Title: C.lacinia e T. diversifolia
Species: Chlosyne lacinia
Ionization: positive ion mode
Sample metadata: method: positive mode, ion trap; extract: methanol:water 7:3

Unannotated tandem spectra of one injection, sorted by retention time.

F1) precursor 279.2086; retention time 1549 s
strong (>30%): 149.1231 219.1496
medium (5-30%): 201.1297 205.0951
weak (<5%): 163.1766 167.0415 210.2427 210.8985 250.0148 251.1161 258.0858

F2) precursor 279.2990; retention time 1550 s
strong (>30%): 149.1181 219.1080
medium (5-30%): 201.0890 205.1479
weak (<5%): 159.0545 183.0541 201.1661 220.2421 221.0856 243.2667 251.1175

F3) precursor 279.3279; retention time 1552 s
strong (>30%): 149.1287 205.1569 219.1211
medium (5-30%): 201.1298 221.0859
weak (<5%): 141.1027 173.1793 195.1483 223.1198 255.9289

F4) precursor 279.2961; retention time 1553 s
strong (>30%): 149.1309 219.1461
medium (5-30%): 173.1325 201.1793 205.1161
weak (<5%): 163.1791 191.0039 220.2107 261.1185

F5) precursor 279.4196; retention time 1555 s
strong (>30%): 219.1214
medium (5-30%): 149.1294 201.1458 205.1142
weak (<5%): 232.9604 243.2315 269.1165

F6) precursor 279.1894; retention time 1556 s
strong (>30%): 149.0642 219.1087
medium (5-30%): 201.1353 204.8727 205.1509 250.8048
weak (<5%): 159.1172 167.1753 190.8358 210.0546 221.1791 246.2428 258.1157 260.9946 261.2575

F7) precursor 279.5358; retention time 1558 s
strong (>30%): 149.1082 219.0928
medium (5-30%): 201.1146 205.1389
weak (<5%): 233.1597 235.2108 261.2288

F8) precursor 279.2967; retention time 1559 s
strong (>30%): 149.1385 219.1363
medium (5-30%): 205.1340
weak (<5%): 191.1445 201.1278 261.3279

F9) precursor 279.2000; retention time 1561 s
strong (>30%): 149.1139 219.1469
medium (5-30%): 167.1169 201.1433 205.1399 261.3292
weak (<5%): 191.1171 204.2093 215.0856 223.1170 234.9291 242.1704 250.0543

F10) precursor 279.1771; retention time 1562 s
strong (>30%): 219.1326
medium (5-30%): 149.1479 201.1427 204.8192 205.0837 250.0232
weak (<5%): 167.1479 205.2052 237.9610 243.2973 260.0856

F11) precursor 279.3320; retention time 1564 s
strong (>30%): 149.1441 219.1520
medium (5-30%): 201.0853 205.1214 257.2110
weak (<5%): 81.1170 152.9919 173.1172 194.0230 215.2402 237.1483 241.0543 261.2104

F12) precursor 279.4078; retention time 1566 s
strong (>30%): 149.1376 205.1155 219.1379
medium (5-30%): 201.1846
weak (<5%): 125.0541 166.9915 171.1172 191.0948 203.1486 221.1278 233.1432 243.1689 251.1169

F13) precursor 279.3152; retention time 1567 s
strong (>30%): 149.1335 219.1420
medium (5-30%): 201.1607 205.0893 244.2107
weak (<5%): 164.9606 187.2102 194.0548 200.8659 223.1174 233.1491 238.0545 261.2659

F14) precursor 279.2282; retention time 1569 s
strong (>30%): 149.1033 205.1018 219.1375
medium (5-30%): 201.1143
weak (<5%): 205.2538 211.0547 220.0857 234.2732 261.9295

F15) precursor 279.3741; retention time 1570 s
strong (>30%): 149.1085 205.1659 219.1305
medium (5-30%): 167.1705 201.0452
weak (<5%): 151.1791 152.1791 193.9602 223.2080 233.1401 237.1774 245.1479 255.8976 261.2104

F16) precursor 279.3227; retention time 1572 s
strong (>30%): 219.1215
medium (5-30%): 149.1225 201.0662 205.0840
weak (<5%): 159.1170 163.1799 167.1483 201.2485 237.1793 243.1602

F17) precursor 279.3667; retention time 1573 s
strong (>30%): 149.0908 219.1183
medium (5-30%): 201.1388 205.1525
weak (<5%): 199.1173 223.1159 261.3042

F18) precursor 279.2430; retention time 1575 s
strong (>30%): 149.1304 201.1171 219.1469
medium (5-30%): 204.8641 205.1707 243.2008
weak (<5%): 166.9920 187.1794 191.1528 233.0234 242.0389 256.1484 261.2726

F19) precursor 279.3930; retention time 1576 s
strong (>30%): 149.1235 219.1555
medium (5-30%): 186.1481 201.1532 205.1004
weak (<5%): 167.2109 171.0856 261.2109

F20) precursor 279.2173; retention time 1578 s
strong (>30%): 149.1725 219.1340
medium (5-30%): 201.1791 205.1041 223.2418 261.1407
weak (<5%): 172.9917 187.2101 191.0925 194.1792 220.2419 233.1483 242.2726 246.8671 269.9296

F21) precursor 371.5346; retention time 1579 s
strong (>30%): 147.1751 259.2465
medium (5-30%): 161.1527 199.1482 241.2076 251.2738 265.1868 282.2418 304.0231 342.8981 353.1236 354.3977 355.1043
weak (<5%): 205.2099 300.9288 302.8669 311.9297 315.2417 353.3411

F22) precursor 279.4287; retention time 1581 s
strong (>30%): 149.1043 219.1267
medium (5-30%): 201.1201 205.0041 205.1952 220.9330
weak (<5%): 81.0853 191.2106 193.9909 210.9921 221.1413 223.2338

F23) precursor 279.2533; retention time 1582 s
strong (>30%): 149.1350 219.1304
medium (5-30%): 201.0916 205.1343 241.8416
weak (<5%): 167.0534 223.1209 238.1796 242.2117

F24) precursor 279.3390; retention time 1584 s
strong (>30%): 149.1168 219.1247
medium (5-30%): 201.1214 205.1834 233.0814
weak (<5%): 173.1482 183.1170 191.0232 223.1479 238.0544 263.2434

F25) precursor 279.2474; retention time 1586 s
strong (>30%): 149.1124 219.1255
medium (5-30%): 191.1363 201.1753 205.1314
weak (<5%): 93.1169 165.2108 173.0541 194.0230 223.1789

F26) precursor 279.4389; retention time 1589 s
strong (>30%): 149.1419 219.1576
medium (5-30%): 201.1157 205.0568
weak (<5%): 189.8357 205.2617 210.9611 223.2223 225.1171 233.1168 251.1481 261.1159

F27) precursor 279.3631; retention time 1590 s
strong (>30%): 149.1124 219.0923
medium (5-30%): 201.1249 205.2219
weak (<5%): 193.9298 204.8473 223.1385 261.2724

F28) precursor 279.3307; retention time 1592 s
strong (>30%): 149.1253 219.1337
medium (5-30%): 201.1133 205.1354 223.1780
weak (<5%): 167.0855 190.0233 220.0857 234.1481 235.1170

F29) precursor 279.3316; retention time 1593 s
strong (>30%): 149.1380 219.1439
medium (5-30%): 190.9606 201.0824 205.1191 251.1167
weak (<5%): 147.1170 173.0235 185.1166 191.1999 221.0808 222.1797 222.9899 237.2729 237.9297 246.1480 262.0860 263.2421 264.0539

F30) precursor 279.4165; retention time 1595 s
strong (>30%): 149.1233 219.1384
medium (5-30%): 200.9610 201.2077 204.9935
weak (<5%): 167.0540 173.1485 187.0847 191.1483 205.2159 251.2421 261.1481 265.8348

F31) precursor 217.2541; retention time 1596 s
strong (>30%): 176.0853 209.1483
medium (5-30%): 91.0830 174.1797
weak (<5%): 188.1764

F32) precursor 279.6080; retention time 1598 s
strong (>30%): 149.1441 219.1389
medium (5-30%): 161.1925 175.1597 201.1205 205.1124 263.2682
weak (<5%): 105.1163 147.1792 150.1479 165.1486 189.1884 196.2108 203.1796 220.0544 235.2109 237.0858 243.1484 258.1226 261.1856

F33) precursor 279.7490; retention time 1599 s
strong (>30%): 149.0825 205.1247 219.1183 245.2798
medium (5-30%): 147.1913 150.1165 153.1479 164.9624 165.1860 168.2110 175.1216 177.1483 189.2103 201.1014 220.9302
weak (<5%): 201.2199 224.2742 236.2167 237.2730 261.0540

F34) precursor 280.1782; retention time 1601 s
strong (>30%): 219.1486 245.2874 263.2858
medium (5-30%): 111.1481 149.1291 179.2174 201.1567 205.1601
weak (<5%): 95.0330 141.1172 147.1863 150.1990 176.9328 181.2010 182.2272 191.1688 207.2645 215.7732 217.2350 220.1848 224.2109 242.0733

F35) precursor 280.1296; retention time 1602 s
strong (>30%): 219.1290 263.2931
medium (5-30%): 135.1704 147.1713 149.1753 163.1927 175.0999 195.1797 201.1349 202.1793 205.0802 217.2654 220.1165 221.2455 243.1796
weak (<5%): 150.0541 167.2108 191.1937 193.1478 221.0229

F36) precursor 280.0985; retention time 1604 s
strong (>30%): 149.1643 219.0954 245.2936 263.3129
medium (5-30%): 109.1451 133.0544 147.1784 189.1857 201.1145 202.1794 205.1396 219.2327
weak (<5%): 121.1632 135.1797 150.1633 158.0855 177.1481 181.2252 184.1863 191.2127 221.2529 223.1169

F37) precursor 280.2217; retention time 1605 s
strong (>30%): 219.1057 245.2963 263.3283
medium (5-30%): 149.1467 163.1769 168.1868 201.1734 205.1286 217.2472
weak (<5%): 150.0545 175.2160 181.2041 191.2350 193.2434 202.0857 203.1320 210.2416 220.2099 222.8369 257.0534 262.2733

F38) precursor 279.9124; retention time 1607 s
strong (>30%): 219.1252 263.3013
medium (5-30%): 149.1070 151.1344 165.1845 201.1157 205.1715 245.2714
weak (<5%): 160.9918 163.1338 167.1171 170.1791 178.9917 196.2108 220.1551 261.1484

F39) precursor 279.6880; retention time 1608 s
strong (>30%): 149.1073 219.1222
medium (5-30%): 201.1189 205.1317 223.1647 245.2252
weak (<5%): 142.1171 167.0540 171.1790 220.1313 234.1789 237.7408

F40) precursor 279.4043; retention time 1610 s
strong (>30%): 149.0624 205.0876 219.1393
medium (5-30%): 195.0545 201.1344 203.9005
weak (<5%): 191.2105 204.2158 223.0234 250.3044 270.0228

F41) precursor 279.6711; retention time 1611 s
strong (>30%): 219.0915
medium (5-30%): 149.0977 201.0945 205.0145 205.2172 263.2012
weak (<5%): 81.0843 153.1171 194.1793 204.0272 215.2108 220.1492 237.9757 243.0542 245.2420

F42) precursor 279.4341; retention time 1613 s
strong (>30%): 149.1159 219.1341
medium (5-30%): 201.0923 201.2397 205.1176 261.2654
weak (<5%): 191.1216 223.0858 237.0533 263.1478

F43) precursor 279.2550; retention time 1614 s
strong (>30%): 149.1509 219.0897
medium (5-30%): 201.1447 205.1535 222.9919 224.0544
weak (<5%): 173.2109 182.9917 221.0221 232.0542 233.1420 235.1792 237.2107 243.0859 247.3047

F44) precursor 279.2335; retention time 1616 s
strong (>30%): 149.1175 219.0918
medium (5-30%): 201.0526 204.8056 205.1656 219.2439 261.2438
weak (<5%): 167.1154 189.1170 195.2110 242.9296

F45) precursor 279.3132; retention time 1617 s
strong (>30%): 149.0898 201.1442 219.1248
medium (5-30%): 204.8630 205.1878
weak (<5%): 107.1478 147.0853 173.0546 206.2421 210.8453 223.0852

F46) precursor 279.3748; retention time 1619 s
strong (>30%): 149.0479 219.1266
medium (5-30%): 173.1400 201.1221 205.0821 222.9950
weak (<5%): 150.0541 163.1798 167.1279 189.2107 197.1799 211.0123 220.8978

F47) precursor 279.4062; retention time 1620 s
strong (>30%): 149.1450 219.1269
medium (5-30%): 201.0959 205.0998
weak (<5%): 91.0854 189.2418 210.9869 233.2005 242.9919 251.1626

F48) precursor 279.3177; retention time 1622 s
strong (>30%): 149.1166 219.1520
medium (5-30%): 201.0950 205.0712
weak (<5%): 159.1171 169.0545 191.2109 223.1488 225.1171 233.2730 238.0545 259.1794 261.2149

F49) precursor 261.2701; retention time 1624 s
strong (>30%): 197.1978 215.1677 243.1468
medium (5-30%): 147.0741 148.1173 157.0855 173.2235 179.1791 187.1797 189.2418 199.2014 201.1604 203.2356 218.0548 219.8976 225.2261 234.2424 243.2370
weak (<5%): 169.0542 171.1791 191.0229 231.1794

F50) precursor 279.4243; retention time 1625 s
strong (>30%): 149.1177 219.1329
medium (5-30%): 201.1626 204.7567 205.1456
weak (<5%): 149.9611 191.2017 222.9916 223.2196 236.1480 251.8361 261.0858

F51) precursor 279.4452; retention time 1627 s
strong (>30%): 149.1488 219.1322
medium (5-30%): 201.1017 205.0204 205.2433
weak (<5%): 117.1484 189.1790 223.1466 233.0543 255.9291 273.9917

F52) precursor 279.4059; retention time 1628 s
strong (>30%): 149.1221 219.1190
medium (5-30%): 189.9635 201.0926 205.0633 237.2107 261.1144
weak (<5%): 164.9606 167.0849 191.1485 205.1665 227.0235 233.0236 256.0233 261.2949

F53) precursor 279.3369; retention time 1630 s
strong (>30%): 149.1559 205.1041 219.1485
medium (5-30%): 201.1148 223.1596
weak (<5%): 209.2417 210.9921 220.9606 222.1794 244.1479

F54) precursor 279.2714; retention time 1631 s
strong (>30%): 149.1020 219.1181
medium (5-30%): 201.1061 205.1468
weak (<5%): 131.1483 166.1484 187.1791 204.8368 222.1484 233.1082 235.2419 260.1170 261.1567

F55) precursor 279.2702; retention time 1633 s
strong (>30%): 149.1306 219.1174
medium (5-30%): 201.1618 205.0792 235.2106
weak (<5%): 167.0857 173.1796 194.2418 207.1169 220.0222 222.8985 223.1238 243.2424 261.2802

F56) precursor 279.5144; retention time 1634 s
strong (>30%): 149.1055 219.1377
medium (5-30%): 201.1473 205.0786
weak (<5%): 162.2103 179.2104 181.1792 191.2025 194.1165 205.2187 233.0232 251.0232 263.2739

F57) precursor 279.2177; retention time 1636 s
strong (>30%): 149.0907 205.1029 219.1395
medium (5-30%): 145.1796 201.1707 206.2339 215.0857 261.2214
weak (<5%): 81.0851 191.1793 203.9298 233.0088

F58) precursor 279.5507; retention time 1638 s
strong (>30%): 149.1162 205.1123 219.1623
medium (5-30%): 167.1745 233.9921 237.1484
weak (<5%): 165.0235 237.9908

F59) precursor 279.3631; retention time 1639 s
strong (>30%): 149.0927 219.1212
medium (5-30%): 201.1644 205.1240
weak (<5%): 169.1481 173.1173 187.2104 191.1796 222.9606 237.1169 242.0257 250.9917 256.0546

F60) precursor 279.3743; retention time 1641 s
strong (>30%): 149.1418 201.0591 219.1194
medium (5-30%): 173.0856 181.2109 190.0545 202.1792 205.1536 221.0586
weak (<5%): 81.1163 220.1164

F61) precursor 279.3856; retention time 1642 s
strong (>30%): 149.1504 219.1166
medium (5-30%): 201.0789 203.2107 205.2182 261.1794
weak (<5%): 163.1795 190.2102 191.1789 198.9918 238.0230 259.2730

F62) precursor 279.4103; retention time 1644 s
strong (>30%): 149.1833 219.1399
medium (5-30%): 201.1431 205.0791
weak (<5%): 167.1455 178.1790 194.0228 215.2096 233.2417 238.0233 255.8981

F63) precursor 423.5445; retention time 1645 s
strong (>30%): 353.2399 405.4109
medium (5-30%): 275.3356 296.9295 298.1800 305.9604 353.4097 362.8987 365.1796 367.2628 377.0566 382.3669 388.2423 393.2109 405.1088 407.0855
weak (<5%): 225.9888 293.2739 311.3672 363.9597 377.2699
